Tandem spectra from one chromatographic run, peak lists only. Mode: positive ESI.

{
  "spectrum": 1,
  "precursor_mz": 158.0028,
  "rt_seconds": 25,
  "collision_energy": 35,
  "mzs": [117.0390, 107.0625],
  "intensities": [100, 25]
}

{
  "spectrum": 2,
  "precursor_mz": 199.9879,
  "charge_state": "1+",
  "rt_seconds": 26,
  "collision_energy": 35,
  "mzs": [158.9892],
  "intensities": [100]
}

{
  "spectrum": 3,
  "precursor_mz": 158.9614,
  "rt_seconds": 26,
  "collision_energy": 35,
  "mzs": [97.0719, 117.0658, 115.0184, 107.0694, 128.9520, 118.0728, 116.0781, 98.0789],
  "intensities": [100, 61, 16, 14, 8, 8, 6, 5]
}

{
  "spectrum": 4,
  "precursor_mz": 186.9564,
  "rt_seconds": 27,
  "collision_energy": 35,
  "mzs": [145.9980, 115.0142, 124.9959, 143.0017, 97.0750, 129.0945, 163.9678],
  "intensities": [100, 30, 26, 24, 18, 9, 9]
}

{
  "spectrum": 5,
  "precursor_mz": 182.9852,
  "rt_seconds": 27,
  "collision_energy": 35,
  "mzs": [142.0507],
  "intensities": [100]
}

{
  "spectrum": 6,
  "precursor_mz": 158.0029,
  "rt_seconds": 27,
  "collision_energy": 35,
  "mzs": [117.0754, 107.0184],
  "intensities": [100, 26]
}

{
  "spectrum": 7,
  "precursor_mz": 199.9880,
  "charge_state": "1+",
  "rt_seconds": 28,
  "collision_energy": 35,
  "mzs": [159.0781],
  "intensities": [100]
}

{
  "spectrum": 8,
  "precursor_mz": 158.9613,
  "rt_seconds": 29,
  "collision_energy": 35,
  "mzs": [97.0703, 117.0214, 115.0448, 107.1196, 129.0423, 118.0125, 116.0243, 98.0423],
  "intensities": [100, 61, 18, 16, 7, 7, 6, 5]
}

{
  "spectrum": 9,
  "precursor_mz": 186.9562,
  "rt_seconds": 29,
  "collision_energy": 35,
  "mzs": [145.9714, 114.9942, 125.0258, 142.9304, 97.0292, 128.9822, 163.9330],
  "intensities": [100, 30, 25, 21, 17, 9, 9]
}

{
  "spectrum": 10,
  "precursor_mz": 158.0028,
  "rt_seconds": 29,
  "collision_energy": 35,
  "mzs": [117.0355, 107.0838],
  "intensities": [100, 27]
}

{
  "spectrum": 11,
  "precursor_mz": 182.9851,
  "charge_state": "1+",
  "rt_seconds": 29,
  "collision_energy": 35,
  "mzs": [141.9783],
  "intensities": [100]
}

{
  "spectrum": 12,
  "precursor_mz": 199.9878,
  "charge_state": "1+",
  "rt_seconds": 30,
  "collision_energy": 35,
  "mzs": [158.9895],
  "intensities": [100]
}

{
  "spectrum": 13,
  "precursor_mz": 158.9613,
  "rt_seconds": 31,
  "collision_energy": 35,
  "mzs": [97.0679, 117.0617, 115.0635, 107.1127, 116.1433, 129.0337, 118.0589, 98.0598],
  "intensities": [100, 61, 16, 16, 9, 7, 7, 4]
}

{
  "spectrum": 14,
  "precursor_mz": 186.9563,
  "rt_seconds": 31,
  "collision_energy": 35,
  "mzs": [146.0046, 115.0273, 125.0203, 143.0232, 97.1359, 129.1411, 163.8885],
  "intensities": [100, 29, 25, 23, 17, 9, 8]
}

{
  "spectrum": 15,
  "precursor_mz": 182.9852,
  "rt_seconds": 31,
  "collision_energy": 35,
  "mzs": [142.0022],
  "intensities": [100]
}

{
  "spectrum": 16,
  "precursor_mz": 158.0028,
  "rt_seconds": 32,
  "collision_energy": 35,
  "mzs": [117.0576, 107.0556],
  "intensities": [100, 27]
}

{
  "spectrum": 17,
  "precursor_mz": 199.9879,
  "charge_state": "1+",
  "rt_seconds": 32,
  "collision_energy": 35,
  "mzs": [159.1315],
  "intensities": [100]
}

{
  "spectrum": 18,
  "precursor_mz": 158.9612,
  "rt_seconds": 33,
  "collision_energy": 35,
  "mzs": [97.0581, 117.0649, 115.0244, 107.0348, 128.9744, 118.1075, 98.0860],
  "intensities": [100, 60, 16, 16, 8, 8, 4]
}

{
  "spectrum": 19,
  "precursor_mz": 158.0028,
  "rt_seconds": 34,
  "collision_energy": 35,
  "mzs": [117.0414, 107.0852],
  "intensities": [100, 28]
}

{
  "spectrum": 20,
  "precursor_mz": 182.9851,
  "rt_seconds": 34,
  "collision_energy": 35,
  "mzs": [141.9917],
  "intensities": [100]
}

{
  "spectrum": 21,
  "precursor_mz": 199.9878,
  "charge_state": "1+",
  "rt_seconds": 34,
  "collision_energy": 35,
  "mzs": [158.9968],
  "intensities": [100]
}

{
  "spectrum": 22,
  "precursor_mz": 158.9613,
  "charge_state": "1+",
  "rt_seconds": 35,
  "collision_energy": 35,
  "mzs": [97.0616, 117.0339, 114.9359, 107.0375, 116.0200, 118.0319, 129.0734, 98.0556],
  "intensities": [100, 62, 20, 16, 12, 7, 6, 5]
}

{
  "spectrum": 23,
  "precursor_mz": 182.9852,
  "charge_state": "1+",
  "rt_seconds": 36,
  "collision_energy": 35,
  "mzs": [142.0168],
  "intensities": [100]
}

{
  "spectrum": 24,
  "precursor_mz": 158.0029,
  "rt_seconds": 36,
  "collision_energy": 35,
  "mzs": [117.0293, 107.0171],
  "intensities": [100, 27]
}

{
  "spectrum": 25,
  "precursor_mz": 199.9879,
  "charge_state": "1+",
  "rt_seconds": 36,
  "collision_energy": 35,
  "mzs": [158.9713, 176.9151],
  "intensities": [100, 5]
}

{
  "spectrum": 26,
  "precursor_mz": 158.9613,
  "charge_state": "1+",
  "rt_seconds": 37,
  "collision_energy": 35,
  "mzs": [97.0511, 117.0825, 114.9902, 107.1267, 129.0195, 117.9787, 98.0426],
  "intensities": [100, 62, 18, 17, 7, 7, 5]
}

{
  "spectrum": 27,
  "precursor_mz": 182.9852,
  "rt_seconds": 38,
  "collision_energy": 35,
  "mzs": [141.9759],
  "intensities": [100]
}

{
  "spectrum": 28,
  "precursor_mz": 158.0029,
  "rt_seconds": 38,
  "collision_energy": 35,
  "mzs": [117.0137, 107.0508],
  "intensities": [100, 29]
}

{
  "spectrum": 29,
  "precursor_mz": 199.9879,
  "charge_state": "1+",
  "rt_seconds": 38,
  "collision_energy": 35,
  "mzs": [159.0029, 176.8859],
  "intensities": [100, 4]
}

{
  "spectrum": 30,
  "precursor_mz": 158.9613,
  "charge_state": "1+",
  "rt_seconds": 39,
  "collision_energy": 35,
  "mzs": [97.0491, 117.0570, 115.0402, 107.0426, 116.1528, 128.9890, 118.0083, 98.1348],
  "intensities": [100, 63, 18, 16, 10, 7, 7, 5]
}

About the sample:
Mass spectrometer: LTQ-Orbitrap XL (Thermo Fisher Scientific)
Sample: blank or medium control
Study: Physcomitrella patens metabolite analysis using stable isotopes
